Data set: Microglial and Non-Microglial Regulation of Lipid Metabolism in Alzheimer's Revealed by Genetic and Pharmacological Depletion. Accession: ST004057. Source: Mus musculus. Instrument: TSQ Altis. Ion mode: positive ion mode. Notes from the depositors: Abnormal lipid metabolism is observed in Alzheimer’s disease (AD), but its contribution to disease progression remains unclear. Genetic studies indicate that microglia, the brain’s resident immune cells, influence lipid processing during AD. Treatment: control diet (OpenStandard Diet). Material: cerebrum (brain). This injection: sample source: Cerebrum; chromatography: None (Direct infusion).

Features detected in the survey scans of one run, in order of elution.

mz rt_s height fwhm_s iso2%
673.4 331 9.7e5 5 -
672.5 331 5.8e5 3 -
711.8 331 3.2e5 10 -
946.7 331 3.0e5 26 -
878.2 331 2.3e5 14 -
988.4 331 2.2e5 33 -
993.1 331 2.0e5 10 -
962.5 332 2.4e5 5 -
651.7 332 2.1e5 6 -
639.0 333 3.5e5 25 -
948.1 333 3.0e5 6 -
676.4 333 2.9e5 8 -
609.4 333 2.7e5 32 -
930.1 333 2.3e5 6 -
910.4 333 2.2e5 18 -
994.8 333 2.4e5 14 -
635.7 333 1.5e5 6 -
689.5 334 6.6e5 17 -
997.7 334 2.6e5 36 -
690.1 334 2.2e5 11 -
711.1 335 4.0e5 9 -
667.0 335 2.0e5 4 -
674.2 336 5.0e5 9 -
962.2 336 2.6e5 15 -
636.4 336 2.6e5 14 -
898.9 337 3.9e5 6 -
722.0 337 3.6e5 8 -
986.9 337 2.5e5 2 -
649.9 337 2.3e5 6 -
979.8 337 2.2e5 14 -
871.0 337 2.1e5 6 -
942.2 337 1.7e5 6 -
972.0 337 2.0e5 7 -
910.1 337 1.4e5 4 -
611.5 338 3.8e5 21 -
972.6 338 3.0e5 18 -
922.2 338 2.4e5 15 -
993.7 338 2.4e5 51 -
962.8 338 2.2e5 16 -
966.7 338 2.1e5 17 -
882.8 339 4.6e5 30 -
703.5 339 3.8e5 282 -
928.7 339 3.8e5 19 -
852.0 339 2.9e5 10 -
926.1 339 2.7e5 26 -
934.2 339 2.2e5 12 -
918.5 339 2.2e5 43 -
960.6 339 2.2e5 38 -
673.2 340 5.4e5 22 -
748.5 340 4.6e5 284 -
936.2 340 2.4e5 6 -
622.1 340 2.4e5 7 -
674.8 340 2.3e5 6 -
952.6 340 2.3e5 21 -
959.2 340 2.1e5 14 -
667.5 341 3.0e5 44 -
989.5 341 2.2e5 13 -
995.7 341 2.1e5 14 -
944.2 341 2.7e5 23 -
984.9 341 2.6e5 12 -
903.3 341 2.5e5 5 -
610.8 341 2.5e5 6 -
651.0 341 2.4e5 9 -
992.3 341 2.3e5 28 -
961.8 341 2.3e5 11 -
917.5 341 2.2e5 13 -
711.0 342 3.9e5 4 -
928.2 342 2.0e5 12 -
655.5 343 4.2e5 48 -
946.8 343 3.0e5 14 -
968.9 343 2.3e5 22 -
956.1 343 2.2e5 30 -
998.4 343 2.0e5 8 -
990.3 343 1.7e5 7 -
980.4 343 1.7e5 5 -
686.5 344 5.2e5 34 -
880.7 344 3.4e5 35 -
636.8 344 2.6e5 5 -
884.2 344 2.5e5 8 -
988.8 344 2.4e5 10 -
976.5 344 2.2e5 28 -
749.6 345 5.3e5 22 -
909.4 345 2.3e5 16 -
954.7 345 2.3e5 52 -
921.2 345 2.0e5 7 -
691.8 345 1.9e5 14 -
993.3 345 1.8e5 10 -
885.7 345 7.3e5 22 -
938.9 345 3.1e5 57 -
609.1 345 2.6e5 9 -
706.0 345 2.6e5 11 -
979.8 345 2.1e5 6 -
622.8 345 2.0e5 8 -
946.0 346 2.3e5 16 -
614.0 346 2.3e5 5 -
665.2 346 2.2e5 18 -
608.4 346 1.9e5 38 -
992.7 347 2.7e5 32 -
666.3 347 2.3e5 12 -
952.0 347 2.3e5 30 -
951.1 347 2.1e5 32 -
971.0 347 2.0e5 7 -
957.4 347 1.8e5 15 -
825.6 348 6.5e5 293 -
712.3 348 2.8e5 8 -
715.0 348 2.6e5 7 -
671.5 349 8.0e5 65 -
937.8 349 6.0e5 11 -
939.4 349 2.9e5 4 -
927.3 349 2.3e5 22 -
889.1 349 2.2e5 6 -
726.1 349 1.9e5 6 -
903.6 350 7.3e5 20 -
986.9 350 1.8e5 11 -
727.5 351 5.9e5 37 -
967.9 351 3.0e5 7 -
997.2 351 2.0e5 22 -
960.2 351 1.8e5 10 -
935.1 351 1.1e5 7 -
656.2 352 2.0e5 10 -
922.1 352 1.7e5 13 -
856.4 353 3.2e5 6 -
989.9 354 4.0e5 4 -
929.7 354 3.1e5 10 -
988.7 354 3.0e5 8 -
964.0 354 2.7e5 27 -
906.0 354 2.3e5 11 -
986.0 354 2.2e5 23 -
667.9 354 1.9e5 12 -
713.6 354 7.6e5 6 -
877.1 354 2.5e5 6 -
958.6 354 2.4e5 74 -
619.8 354 2.2e5 8 -
923.3 354 2.1e5 7 -
980.1 354 2.0e5 6 -
872.7 355 4.1e5 38 -
880.0 355 3.7e5 9 -
611.6 355 3.7e5 18 -
904.6 355 3.7e5 43 -
906.7 355 3.3e5 63 -
975.6 355 3.2e5 12 -
940.6 355 3.1e5 23 -
925.7 355 2.9e5 34 -
623.0 355 2.9e5 6 -
967.7 355 2.8e5 59 -
968.5 355 2.7e5 11 -
951.7 355 2.7e5 64 -
961.8 355 2.5e5 18 -
976.9 355 2.0e5 16 -
749.6 356 5.2e5 30 -
871.7 356 4.1e5 50 -
635.4 356 3.6e5 67 -
939.7 356 3.2e5 39 -
938.2 356 3.0e5 11 -
656.5 356 2.8e5 23 -
994.7 356 2.5e5 18 -
956.8 356 2.5e5 303 -
995.2 356 2.2e5 20 -
954.3 356 2.2e5 18 -
981.2 356 2.1e5 7 -
653.5 357 6.0e5 75 -
950.8 357 2.8e5 22 -
974.7 357 2.4e5 63 -
912.4 357 2.3e5 3 -
974.4 357 2.1e5 15 -
953.3 357 1.7e5 10 -
746.5 358 1.1e6 15 -
827.7 358 6.4e5 341 -
655.5 358 2.7e5 6 -
925.2 358 2.6e5 10 -
979.5 358 2.5e5 15 -
961.4 358 2.0e5 6 -
938.9 358 5.2e5 11 -
729.2 358 4.3e5 5 -
927.5 358 2.3e5 5 -
949.2 358 2.2e5 5 -
898.4 359 3.2e5 7 -
861.8 359 3.0e5 9 -
890.3 359 2.7e5 6 -
678.3 359 2.3e5 9 -
637.1 360 2.9e5 12 -
640.0 360 2.8e5 3 -
905.0 360 2.4e5 6 -
619.4 361 3.8e5 65 -
901.3 361 2.9e5 13 -
874.2 361 2.8e5 6 -
932.0 361 2.7e5 30 -
950.0 361 2.0e5 10 -
623.8 361 1.8e5 6 -
871.8 362 6.6e5 10 -
699.7 362 5.0e5 2 -
857.7 362 4.9e5 323 -
748.1 362 4.7e5 20 -
673.9 362 4.2e5 11 -
919.8 362 2.8e5 33 -
955.8 362 2.7e5 29 -
917.9 362 2.3e5 10 -
608.5 362 2.2e5 42 -
966.3 362 2.1e5 21 -
970.4 362 2.1e5 13 -
